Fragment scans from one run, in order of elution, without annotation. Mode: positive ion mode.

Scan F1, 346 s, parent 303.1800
# m/z, intensity [%]
96.084, 2.8
120.084, 8.6
121.092, 4.5
124.080, 26.0
138.096, 6.2
148.080, 6.8
166.092, 9.6
180.108, 53.0
215.124, 10.0
215.161, 5.1
227.125, 3.0
228.132, 7.6
229.140, 3.6
230.149, 6.4
243.157, 68.3
244.161, 3.2
285.167, 3.1
303.179, 100.0

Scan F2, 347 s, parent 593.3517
# m/z, intensity [%]
136.080, 12.0
164.076, 10.9
180.107, 10.6
211.129, 10.0
212.137, 7.3
225.146, 9.4
269.137, 4.9
270.143, 5.7
271.153, 10.3
283.153, 4.8
285.168, 33.8
301.163, 3.3
343.175, 51.0
344.183, 100.0
345.183, 4.5
468.262, 12.1
469.271, 7.9
593.351, 84.8

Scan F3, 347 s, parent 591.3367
# m/z, intensity [%]
136.080, 16.9
164.076, 16.3
180.107, 6.5
211.130, 6.0
225.146, 6.4
283.153, 4.0
301.164, 3.3
343.175, 100.0
466.248, 5.3
467.255, 4.1
591.335, 43.5

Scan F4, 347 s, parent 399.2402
# m/z, intensity [%]
55.056, 16.2
79.057, 6.5
83.088, 15.5
107.052, 65.5
108.084, 86.3
126.095, 10.4
150.096, 26.9
167.099, 5.0
168.107, 100.0
180.108, 7.2
214.129, 22.9
274.152, 61.4
275.183, 17.4
293.195, 42.9
339.217, 5.7
381.228, 4.2
381.326, 8.8
399.240, 41.0

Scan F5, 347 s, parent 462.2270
# m/z, intensity [%]
57.036, 4.1
69.036, 32.3
83.052, 9.2
85.031, 8.1
91.057, 7.6
93.073, 6.9
107.089, 12.3
111.047, 5.0
119.089, 100.0
121.069, 4.5
129.059, 7.8
133.069, 8.5
135.085, 10.7
147.070, 21.7
149.064, 13.9
165.059, 6.7
311.122, 7.5
445.198, 3.2

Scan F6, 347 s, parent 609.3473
# m/z, intensity [%]
83.088, 4.7
107.053, 4.3
124.080, 4.7
126.095, 4.7
138.096, 7.7
166.091, 4.7
180.107, 100.0
245.135, 18.3
287.148, 27.1
299.148, 6.5
301.163, 19.1
305.160, 37.2
347.170, 5.2
359.172, 5.8
466.248, 10.7
484.258, 9.2
591.334, 10.4
609.339, 5.5

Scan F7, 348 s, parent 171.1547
# m/z, intensity [%]
55.056, 24.0
72.047, 100.0
83.088, 32.4
89.074, 93.2
89.924, 3.1
100.115, 5.6
148.982, 5.6
151.952, 3.9
171.154, 99.7

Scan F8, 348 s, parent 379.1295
# m/z, intensity [%]
55.020, 2.5
107.052, 19.5
121.068, 2.6
123.011, 2.6
137.027, 2.0
141.023, 3.6
147.049, 7.4
153.023, 11.6
165.023, 100.0
183.034, 26.0
191.040, 3.0
273.084, 17.4
285.084, 33.6
379.129, 22.3

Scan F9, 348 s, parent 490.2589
# m/z, intensity [%]
57.035, 5.7
67.056, 4.1
69.036, 9.6
91.057, 6.6
93.073, 8.3
95.089, 6.1
107.089, 12.7
118.053, 6.1
119.089, 100.0
121.105, 4.9
129.059, 5.2
133.069, 9.0
135.085, 6.9
147.070, 9.6
149.064, 11.5
311.122, 8.3
357.292, 5.2
445.197, 11.3

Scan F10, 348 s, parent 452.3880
# m/z, intensity [%]
67.056, 13.1
81.072, 27.4
93.073, 15.1
95.089, 28.0
105.073, 14.2
107.089, 21.6
109.105, 22.6
119.089, 18.3
133.105, 18.2
145.106, 27.3
159.122, 31.3
171.122, 14.2
199.154, 10.4
213.170, 17.5
363.317, 13.8
381.327, 100.0
399.338, 66.9
417.348, 35.7

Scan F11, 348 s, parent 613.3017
# m/z, intensity [%]
81.072, 10.4
105.073, 10.4
126.026, 68.7
145.106, 10.3
157.106, 9.8
159.122, 11.7
185.138, 10.7
199.154, 12.7
208.070, 16.7
209.139, 18.3
213.170, 12.8
227.150, 17.2
319.252, 19.1
337.262, 33.6
462.281, 100.0
480.292, 55.4
498.303, 41.0
516.315, 17.6

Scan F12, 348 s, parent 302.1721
# m/z, intensity [%]
97.068, 4.5
99.047, 7.8
109.104, 2.6
147.149, 2.1
198.134, 4.1
199.092, 4.5
202.795, 2.3
213.108, 5.8
214.116, 3.3
226.131, 3.0
227.124, 18.5
228.131, 3.7
229.140, 6.2
243.156, 57.0
245.042, 2.5
284.157, 2.7
287.148, 26.0
302.172, 100.0

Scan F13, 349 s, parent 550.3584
# m/z, intensity [%]
67.056, 11.5
81.072, 23.5
93.073, 16.2
95.088, 16.5
105.073, 16.1
107.089, 17.1
109.105, 26.2
119.089, 16.4
131.090, 10.8
145.106, 23.6
147.121, 11.4
159.122, 19.4
173.138, 10.7
213.170, 14.1
255.218, 11.6
381.326, 100.0
399.338, 85.0
417.349, 62.9

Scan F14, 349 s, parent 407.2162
# m/z, intensity [%]
55.056, 11.7
69.072, 69.0
79.057, 14.5
81.072, 16.1
85.013, 31.2
93.073, 29.4
95.088, 12.9
97.014, 22.7
105.073, 11.8
107.089, 14.3
126.026, 100.0
127.025, 11.9
161.138, 15.4
195.126, 48.0
237.138, 21.3
252.044, 58.8
362.155, 40.0
407.216, 24.7

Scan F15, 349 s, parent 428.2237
# m/z, intensity [%]
67.056, 4.6
81.072, 4.4
93.073, 3.7
95.088, 4.9
107.089, 4.1
109.105, 4.0
119.089, 3.5
122.064, 4.0
123.121, 4.5
124.080, 12.6
126.026, 6.9
136.116, 100.0
137.064, 6.3
137.100, 10.0
165.096, 96.5
259.188, 38.0
276.137, 11.0
303.179, 21.2

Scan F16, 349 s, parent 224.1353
# m/z, intensity [%]
53.041, 2.1
58.067, 16.9
60.083, 9.6
77.041, 2.9
79.057, 23.2
91.057, 19.6
93.073, 71.1
95.052, 5.8
105.048, 4.4
113.967, 4.6
119.053, 9.0
121.069, 23.3
141.963, 2.9
155.979, 3.6
159.974, 2.7
165.060, 37.5
200.979, 2.8
224.135, 100.0

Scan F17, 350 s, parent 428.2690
# m/z, intensity [%]
67.056, 4.8
81.073, 5.0
91.057, 2.7
109.105, 5.1
121.092, 4.2
122.064, 3.7
123.121, 4.5
124.079, 10.2
126.026, 3.8
136.116, 100.0
137.064, 4.4
137.100, 5.6
150.060, 3.1
165.096, 83.4
259.188, 36.4
276.135, 7.7
303.179, 19.8
428.268, 4.6

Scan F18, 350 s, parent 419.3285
# m/z, intensity [%]
57.072, 53.9
71.088, 100.0
81.072, 6.0
85.104, 57.6
95.088, 4.7
107.089, 5.6
121.032, 8.2
127.152, 8.2
149.028, 97.8
402.971, 5.4

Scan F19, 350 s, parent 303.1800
# m/z, intensity [%]
79.057, 3.2
120.085, 8.9
121.092, 4.4
124.080, 30.3
137.064, 4.0
138.095, 8.1
148.080, 6.0
166.091, 8.0
180.107, 79.7
215.125, 7.2
215.160, 3.9
227.127, 3.3
228.133, 7.7
229.140, 3.7
230.148, 5.5
243.156, 60.0
244.161, 3.6
303.179, 100.0

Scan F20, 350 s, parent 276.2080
# m/z, intensity [%]
55.056, 21.0
57.072, 9.5
61.013, 30.8
69.072, 19.7
81.072, 18.2
83.088, 27.4
93.073, 10.1
95.089, 11.7
97.068, 9.3
97.104, 16.7
107.089, 18.2
111.084, 7.0
121.105, 11.7
125.100, 6.9
163.153, 40.9
181.164, 24.5
199.175, 11.3
259.180, 100.0

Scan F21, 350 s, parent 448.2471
# m/z, intensity [%]
69.036, 15.5
83.052, 7.9
85.031, 5.9
91.057, 8.6
93.073, 9.8
105.073, 8.8
107.089, 25.8
115.058, 6.3
117.073, 37.4
119.089, 100.0
121.069, 6.9
129.058, 8.0
133.069, 18.9
135.085, 48.8
151.080, 18.4
251.151, 5.6
267.145, 5.5
431.219, 9.4

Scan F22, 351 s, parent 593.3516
# m/z, intensity [%]
136.080, 11.5
164.076, 11.7
180.107, 13.2
211.129, 13.9
212.137, 8.9
225.145, 10.2
269.137, 4.1
270.144, 7.2
271.152, 9.2
283.152, 5.7
285.168, 34.7
301.164, 5.6
343.175, 51.6
344.183, 100.0
345.184, 5.6
468.263, 13.0
469.271, 8.5
593.351, 83.8

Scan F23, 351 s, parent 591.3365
# m/z, intensity [%]
136.080, 17.6
164.076, 16.8
180.107, 8.1
211.129, 6.9
225.145, 5.3
269.136, 2.6
283.153, 3.9
299.148, 3.3
301.163, 5.1
303.180, 2.6
343.176, 100.0
466.248, 7.4
467.255, 4.5
591.335, 48.1

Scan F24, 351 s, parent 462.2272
# m/z, intensity [%]
55.056, 4.3
57.035, 5.1
69.036, 31.7
83.052, 8.6
85.031, 8.2
91.057, 7.0
93.073, 7.1
107.089, 14.5
111.047, 7.1
119.089, 100.0
129.058, 8.3
133.069, 8.4
135.085, 13.5
147.069, 17.5
149.064, 11.7
165.060, 6.0
311.122, 7.1
445.198, 6.0

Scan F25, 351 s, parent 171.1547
# m/z, intensity [%]
55.056, 25.5
72.047, 97.8
79.057, 3.5
83.088, 28.0
87.037, 3.2
89.074, 82.5
93.904, 3.1
100.115, 4.8
102.068, 2.7
111.084, 4.6
125.860, 3.5
129.126, 3.4
171.154, 100.0

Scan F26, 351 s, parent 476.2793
# m/z, intensity [%]
67.056, 5.3
69.036, 7.5
81.072, 8.4
83.052, 6.9
91.057, 4.7
93.073, 10.5
95.088, 5.6
105.073, 8.7
107.089, 17.0
111.047, 4.9
117.074, 41.8
119.089, 100.0
133.069, 14.6
135.085, 37.5
151.080, 6.6
267.145, 5.6
413.207, 7.3
431.219, 12.0

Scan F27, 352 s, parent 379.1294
# m/z, intensity [%]
55.020, 2.3
67.057, 2.7
69.036, 2.5
79.057, 3.1
95.088, 3.5
107.052, 22.9
121.068, 3.5
137.028, 2.6
141.023, 3.2
147.048, 8.6
153.023, 11.7
165.023, 100.0
183.034, 25.7
191.039, 2.3
259.065, 3.7
273.084, 19.8
285.084, 40.9
379.129, 36.5

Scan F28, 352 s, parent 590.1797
# m/z, intensity [%]
132.085, 15.7
133.093, 9.1
251.160, 11.0
299.148, 22.1
301.164, 10.6
302.167, 9.8
333.192, 16.3
343.176, 22.4
346.201, 22.0
347.204, 12.7
348.218, 16.8
464.232, 19.8
465.237, 28.5
466.032, 8.7
471.139, 12.2
472.147, 24.8
531.163, 33.0
590.178, 100.0

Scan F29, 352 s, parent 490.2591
# m/z, intensity [%]
57.036, 5.4
69.036, 9.8
79.057, 4.9
81.036, 4.7
83.052, 6.0
91.057, 11.2
93.073, 8.3
107.089, 10.5
119.089, 100.0
129.058, 5.9
133.069, 6.0
147.049, 5.5
147.070, 5.9
149.064, 12.8
165.059, 5.8
311.122, 12.8
445.199, 12.9
471.360, 4.9

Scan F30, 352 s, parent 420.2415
# m/z, intensity [%]
57.072, 14.6
71.088, 17.5
85.104, 9.4
106.068, 4.4
124.080, 4.1
130.069, 50.1
136.080, 5.0
149.028, 16.8
164.076, 5.7
166.091, 71.7
180.107, 15.5
221.114, 4.7
235.130, 8.6
277.142, 4.0
280.129, 10.2
291.179, 17.2
295.153, 100.0
303.180, 9.0

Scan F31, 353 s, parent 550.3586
# m/z, intensity [%]
81.072, 25.0
93.073, 11.8
95.089, 21.0
105.073, 15.8
107.089, 19.2
109.105, 21.3
119.089, 17.4
121.105, 13.3
133.105, 11.6
145.105, 26.5
147.121, 12.7
159.122, 24.3
171.122, 11.9
213.170, 11.5
363.315, 13.0
381.326, 100.0
399.338, 91.4
417.348, 60.5

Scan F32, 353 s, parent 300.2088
# m/z, intensity [%]
55.056, 15.9
67.056, 34.4
69.072, 28.1
79.057, 65.5
81.072, 44.9
93.073, 96.2
95.088, 23.8
107.089, 58.2
109.105, 15.1
121.068, 17.1
121.105, 41.3
123.121, 18.4
135.085, 18.4
139.080, 21.1
163.153, 100.0
187.154, 17.8
223.176, 18.7
283.181, 60.1

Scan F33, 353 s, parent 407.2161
# m/z, intensity [%]
69.072, 85.8
79.057, 19.3
81.072, 20.1
85.013, 27.8
93.073, 30.1
95.088, 14.8
97.014, 14.8
105.073, 16.6
107.089, 19.0
111.120, 15.6
119.089, 18.1
126.026, 100.0
195.126, 54.4
237.137, 25.8
252.043, 63.2
362.156, 53.5
371.268, 22.7
407.214, 24.4

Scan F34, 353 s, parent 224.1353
# m/z, intensity [%]
53.040, 2.6
58.067, 12.4
60.083, 9.3
79.057, 22.3
91.057, 19.7
93.073, 71.1
95.052, 5.4
103.057, 2.9
105.048, 4.0
113.967, 4.7
119.053, 10.0
121.068, 22.0
141.963, 3.9
155.979, 2.5
159.973, 3.1
165.060, 39.5
177.962, 2.6
224.135, 100.0

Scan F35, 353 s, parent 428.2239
# m/z, intensity [%]
67.056, 2.6
69.072, 3.7
81.072, 4.1
95.088, 3.9
109.105, 6.1
123.121, 4.6
124.080, 6.7
126.026, 6.1
136.116, 54.1
137.063, 2.4
137.100, 8.6
165.096, 100.0
259.188, 16.0
276.134, 11.0
303.179, 12.8

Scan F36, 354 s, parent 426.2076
# m/z, intensity [%]
55.056, 9.7
69.072, 10.0
81.072, 12.0
91.057, 11.0
93.073, 10.9
95.088, 11.0
107.088, 9.7
109.104, 11.4
126.026, 17.8
137.101, 10.6
149.101, 16.4
165.096, 100.0
189.097, 9.2
203.113, 29.6
301.189, 23.1
355.272, 20.3
373.284, 19.5
426.208, 22.8

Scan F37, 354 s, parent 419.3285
# m/z, intensity [%]
57.072, 41.3
71.088, 100.0
85.104, 57.0
101.017, 4.1
107.051, 4.1
107.088, 5.8
130.069, 16.0
149.028, 89.8
166.091, 21.4
295.152, 33.5

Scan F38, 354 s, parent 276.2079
# m/z, intensity [%]
55.056, 16.5
57.072, 8.9
61.013, 25.4
67.056, 7.1
69.072, 16.4
81.072, 15.7
83.088, 28.0
93.073, 8.6
95.089, 9.0
97.068, 8.0
97.104, 15.7
107.089, 17.0
121.105, 12.0
125.100, 7.6
163.153, 39.8
181.164, 26.2
199.175, 10.3
259.180, 100.0

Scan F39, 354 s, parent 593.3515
# m/z, intensity [%]
121.092, 4.3
136.080, 14.8
164.076, 15.5
180.108, 15.4
211.129, 16.3
212.137, 9.4
225.145, 13.2
270.144, 6.0
271.152, 10.4
283.153, 6.7
285.168, 37.4
301.164, 4.9
343.176, 55.6
344.183, 100.0
345.182, 5.2
468.262, 13.7
469.271, 8.7
593.351, 90.9

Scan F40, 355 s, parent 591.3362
# m/z, intensity [%]
136.080, 17.3
164.076, 16.6
180.108, 7.6
211.129, 7.6
225.145, 7.6
269.137, 2.7
283.153, 5.0
299.148, 11.2
301.164, 2.7
343.175, 100.0
466.248, 12.3
467.254, 3.3
591.335, 50.3

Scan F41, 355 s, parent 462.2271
# m/z, intensity [%]
69.036, 25.7
71.051, 5.7
83.051, 6.5
85.031, 8.3
91.057, 6.1
93.073, 14.2
107.089, 17.4
111.048, 7.7
119.089, 100.0
131.053, 8.9
133.069, 9.7
135.085, 16.0
147.048, 7.4
147.069, 11.4
149.064, 16.3
165.060, 11.9
311.123, 16.6
445.200, 9.5

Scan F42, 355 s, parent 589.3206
# m/z, intensity [%]
108.084, 4.2
211.129, 5.7
299.147, 14.7
301.165, 10.9
318.171, 12.5
332.187, 7.4
333.193, 52.4
346.201, 90.6
348.217, 28.0
392.205, 13.2
405.217, 9.8
406.224, 25.6
421.248, 8.6
464.232, 93.8
465.240, 49.2
465.300, 4.3
466.244, 4.8
589.320, 100.0

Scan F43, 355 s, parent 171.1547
# m/z, intensity [%]
55.056, 20.7
72.047, 95.0
81.091, 3.8
83.088, 25.7
89.074, 85.8
100.115, 6.4
111.084, 5.2
130.970, 4.1
171.154, 100.0

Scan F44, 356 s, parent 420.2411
# m/z, intensity [%]
55.056, 4.1
57.072, 15.2
71.088, 24.3
85.104, 14.3
95.088, 6.4
130.069, 39.8
136.080, 4.8
149.028, 25.9
164.075, 5.6
166.091, 50.1
180.107, 14.5
222.121, 5.7
235.131, 9.2
277.141, 4.7
280.128, 6.0
291.179, 14.5
295.153, 100.0
303.180, 4.5

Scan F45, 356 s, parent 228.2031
# m/z, intensity [%]
55.056, 28.2
67.056, 46.2
69.072, 17.6
81.072, 40.0
83.088, 36.4
93.073, 12.1
95.088, 100.0
97.104, 16.9
109.105, 49.4
118.971, 13.4
119.089, 11.4
119.979, 17.2
133.105, 13.3
163.970, 13.3
175.153, 44.6
193.165, 22.0
211.176, 9.9
228.203, 13.2

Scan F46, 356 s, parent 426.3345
# m/z, intensity [%]
55.056, 10.9
93.073, 11.4
95.088, 16.3
105.073, 18.4
107.089, 14.9
119.089, 12.4
133.105, 14.1
145.106, 11.7
147.121, 12.7
159.121, 18.0
165.096, 45.4
185.138, 10.2
199.154, 10.5
203.113, 11.1
213.170, 12.3
261.193, 12.4
355.273, 100.0
373.285, 78.8

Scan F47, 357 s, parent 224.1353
# m/z, intensity [%]
53.040, 2.4
58.067, 14.0
60.083, 10.1
77.041, 3.0
79.057, 20.0
91.057, 18.6
93.073, 71.4
95.052, 4.6
103.057, 2.1
105.048, 3.1
113.968, 5.8
119.053, 7.8
121.069, 24.4
141.963, 2.2
159.973, 3.3
165.060, 39.6
200.979, 3.8
224.135, 100.0

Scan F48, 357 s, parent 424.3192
# m/z, intensity [%]
79.057, 11.5
81.072, 22.7
93.073, 31.8
95.089, 29.5
105.073, 19.4
107.089, 18.5
109.105, 13.5
119.089, 20.8
121.105, 15.3
133.105, 15.2
135.121, 12.3
145.106, 14.7
159.122, 13.9
335.247, 18.6
342.261, 12.8
353.258, 37.0
371.270, 48.6
406.279, 100.0

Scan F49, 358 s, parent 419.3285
# m/z, intensity [%]
57.072, 50.6
67.057, 6.7
71.088, 100.0
85.104, 45.4
121.032, 5.7
127.152, 9.5
130.069, 12.8
149.028, 92.4
166.091, 16.5
295.153, 34.1

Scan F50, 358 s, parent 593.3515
# m/z, intensity [%]
120.084, 5.0
124.080, 8.6
136.080, 11.9
164.076, 12.9
180.107, 53.4
211.129, 13.2
212.137, 8.7
225.145, 12.0
270.145, 6.0
271.152, 9.4
285.168, 32.3
303.179, 21.7
343.175, 50.8
344.183, 100.0
345.185, 4.9
468.263, 17.2
469.271, 10.2
593.351, 96.5

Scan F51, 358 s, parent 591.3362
# m/z, intensity [%]
136.080, 18.4
164.076, 18.7
180.108, 6.8
211.129, 7.4
225.145, 6.3
256.128, 2.1
269.136, 3.0
283.152, 4.0
299.148, 16.5
301.165, 2.3
343.175, 100.0
466.247, 15.7
467.255, 3.8
591.335, 51.5

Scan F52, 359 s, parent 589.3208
# m/z, intensity [%]
211.129, 7.8
225.144, 4.6
299.148, 11.0
301.163, 7.5
318.169, 11.6
331.179, 8.3
332.186, 5.7
333.194, 47.8
346.201, 92.1
348.217, 31.4
392.207, 6.4
405.216, 10.7
406.225, 24.7
421.245, 6.7
464.231, 85.6
465.240, 41.5
466.246, 10.0
589.320, 100.0

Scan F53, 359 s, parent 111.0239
# m/z, intensity [%]
52.065, 3.3
70.067, 12.9
79.001, 6.3
87.006, 5.3
88.007, 100.0
94.937, 4.0
97.013, 39.9

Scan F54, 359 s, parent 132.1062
# m/z, intensity [%]
69.072, 6.0
86.099, 100.0
88.007, 28.4
89.005, 20.7
97.013, 12.8
98.010, 6.7
115.968, 4.2

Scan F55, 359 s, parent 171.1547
# m/z, intensity [%]
53.924, 2.6
55.056, 23.6
72.047, 100.0
83.088, 22.3
84.880, 3.4
89.074, 77.0
100.115, 9.2
103.911, 3.5
171.154, 96.9

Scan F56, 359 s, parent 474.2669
# m/z, intensity [%]
93.073, 7.5
95.088, 8.7
105.073, 10.1
107.089, 12.6
119.089, 11.0
121.105, 8.3
133.105, 9.3
145.105, 8.7
147.121, 9.4
159.121, 8.8
161.137, 8.2
171.122, 9.9
185.138, 7.4
199.155, 13.8
323.247, 21.4
341.258, 72.0
359.269, 100.0
394.306, 10.9

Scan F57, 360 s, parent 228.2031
# m/z, intensity [%]
55.056, 35.1
67.056, 52.9
69.072, 22.6
81.072, 47.2
83.088, 33.1
93.073, 13.4
95.088, 100.0
97.104, 20.8
109.105, 56.8
111.084, 8.8
119.089, 10.8
119.979, 9.9
133.105, 9.8
147.121, 7.6
175.154, 43.8
193.165, 26.4
211.175, 11.4
228.203, 12.8

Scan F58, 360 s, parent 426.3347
# m/z, intensity [%]
81.072, 9.7
93.073, 8.9
95.088, 8.9
105.073, 12.5
107.089, 8.4
119.089, 12.3
121.105, 8.0
131.090, 5.9
133.105, 7.9
145.106, 10.0
147.121, 7.3
159.122, 8.4
161.138, 5.8
165.096, 12.5
199.154, 6.9
213.170, 7.7
355.274, 100.0
373.285, 71.7

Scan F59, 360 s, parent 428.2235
# m/z, intensity [%]
67.057, 6.8
81.073, 7.6
93.073, 4.9
95.088, 4.6
107.089, 4.7
109.105, 6.1
119.089, 7.1
123.120, 4.8
126.026, 5.6
137.064, 4.2
137.100, 14.8
165.096, 100.0
276.135, 9.1
316.033, 3.9
356.278, 15.4
357.282, 6.2
374.287, 9.7
375.294, 4.7

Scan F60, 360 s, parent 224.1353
# m/z, intensity [%]
58.067, 15.6
60.083, 8.5
73.067, 2.0
79.057, 22.7
91.057, 17.7
93.073, 71.1
95.052, 5.7
103.057, 3.1
105.048, 2.8
113.967, 6.8
119.053, 6.8
121.069, 23.8
141.963, 2.8
155.979, 2.4
159.974, 4.7
165.060, 35.4
200.979, 4.0
224.135, 100.0

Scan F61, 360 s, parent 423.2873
# m/z, intensity [%]
67.056, 10.4
79.057, 11.3
81.072, 20.1
91.057, 10.3
93.073, 27.9
95.088, 32.2
105.073, 17.1
107.089, 15.0
119.089, 13.0
121.105, 12.5
130.069, 25.7
133.106, 13.7
145.106, 13.8
147.121, 14.6
341.258, 11.1
351.242, 11.1
405.276, 100.0
423.289, 16.5

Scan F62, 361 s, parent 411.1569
# m/z, intensity [%]
79.057, 4.0
107.052, 100.0
141.059, 8.1
147.049, 3.3
149.028, 3.1
153.059, 8.7
163.043, 4.0
165.060, 3.3
167.039, 6.0
179.040, 11.2
181.055, 5.7
193.056, 20.5
271.105, 6.7
287.100, 22.6
299.101, 21.9
305.112, 6.7
317.111, 5.9
375.132, 3.7

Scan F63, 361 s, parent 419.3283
# m/z, intensity [%]
52.950, 3.8
57.072, 53.2
71.088, 100.0
85.104, 52.7
95.088, 6.9
127.152, 5.8
149.028, 99.6
334.155, 5.4
391.725, 5.3
408.205, 7.1

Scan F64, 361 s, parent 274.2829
# m/z, intensity [%]
55.056, 0.5
57.072, 7.4
58.067, 0.6
70.067, 11.0
71.088, 3.4
85.104, 0.9
88.078, 16.1
102.094, 4.2
106.090, 8.9
111.869, 0.6
209.101, 0.6
212.243, 0.9
229.206, 0.9
230.253, 0.9
256.271, 6.0
274.282, 100.0

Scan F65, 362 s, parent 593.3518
# m/z, intensity [%]
124.080, 9.4
136.080, 15.2
164.076, 15.3
180.107, 60.6
211.129, 14.9
212.137, 9.9
225.146, 12.2
270.144, 7.2
271.152, 10.3
283.153, 5.3
285.168, 39.6
303.179, 25.9
343.175, 56.4
344.183, 100.0
345.183, 6.7
468.263, 18.4
469.272, 8.9
593.351, 93.6

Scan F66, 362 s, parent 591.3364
# m/z, intensity [%]
136.080, 15.8
164.076, 17.9
180.107, 18.2
211.129, 8.7
225.145, 6.2
269.137, 2.2
283.154, 3.7
299.149, 8.3
301.164, 5.5
303.179, 4.3
343.175, 100.0
466.249, 11.8
467.256, 4.4
591.335, 50.1

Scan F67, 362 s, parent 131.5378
# m/z, intensity [%]
69.072, 5.5
79.001, 3.5
86.099, 100.0
88.007, 50.9
88.115, 3.3
89.118, 4.2
97.013, 22.5
115.967, 7.4
116.976, 2.2

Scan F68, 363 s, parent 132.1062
# m/z, intensity [%]
69.072, 6.3
86.099, 100.0
88.007, 34.0
89.005, 25.7
97.013, 18.0
98.010, 10.2
115.968, 7.1
117.963, 2.1

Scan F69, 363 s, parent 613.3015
# m/z, intensity [%]
107.089, 9.7
119.089, 10.9
126.026, 67.9
145.106, 10.2
157.106, 12.2
159.122, 15.6
171.122, 9.8
199.154, 13.0
208.070, 14.4
209.139, 24.0
213.170, 12.1
227.150, 15.8
319.252, 17.6
337.263, 33.1
462.281, 100.0
480.292, 53.5
498.304, 45.9
516.314, 15.0

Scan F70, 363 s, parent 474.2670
# m/z, intensity [%]
93.073, 9.3
95.089, 7.3
105.073, 8.1
107.089, 8.7
119.090, 8.6
121.105, 7.7
145.106, 7.9
147.121, 11.1
159.122, 10.0
161.138, 7.7
171.122, 10.0
173.138, 8.7
199.154, 14.8
213.170, 6.5
323.247, 25.9
341.258, 74.3
359.269, 100.0
394.307, 13.4

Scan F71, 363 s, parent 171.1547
# m/z, intensity [%]
55.056, 20.9
72.047, 97.9
83.088, 27.6
89.074, 71.7
100.115, 6.1
130.969, 3.3
171.155, 100.0

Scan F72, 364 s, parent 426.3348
# m/z, intensity [%]
81.072, 10.5
93.073, 9.2
95.088, 7.3
105.073, 10.6
107.089, 11.5
119.089, 9.8
121.105, 7.1
131.090, 7.0
133.106, 7.9
145.106, 7.3
147.121, 8.4
159.122, 8.9
165.096, 12.7
185.139, 6.4
199.155, 7.8
213.170, 8.5
355.274, 100.0
373.285, 59.2

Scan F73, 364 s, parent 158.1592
# m/z, intensity [%]
55.936, 2.1
56.051, 2.2
57.072, 20.4
69.072, 1.6
86.099, 1.9
102.058, 1.0
102.095, 46.8
112.116, 5.7
116.111, 1.4
135.950, 1.3
158.159, 100.0

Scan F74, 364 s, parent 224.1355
# m/z, intensity [%]
58.067, 13.2
60.083, 9.6
77.041, 3.0
79.057, 20.9
91.057, 20.4
93.073, 73.4
95.052, 6.3
103.057, 2.8
105.048, 3.3
113.967, 5.3
119.053, 7.0
121.069, 27.8
141.963, 5.1
155.980, 5.0
159.974, 5.3
165.060, 41.0
200.979, 2.6
224.135, 100.0

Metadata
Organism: Mus musculus
Instrument: Q Exactive
Study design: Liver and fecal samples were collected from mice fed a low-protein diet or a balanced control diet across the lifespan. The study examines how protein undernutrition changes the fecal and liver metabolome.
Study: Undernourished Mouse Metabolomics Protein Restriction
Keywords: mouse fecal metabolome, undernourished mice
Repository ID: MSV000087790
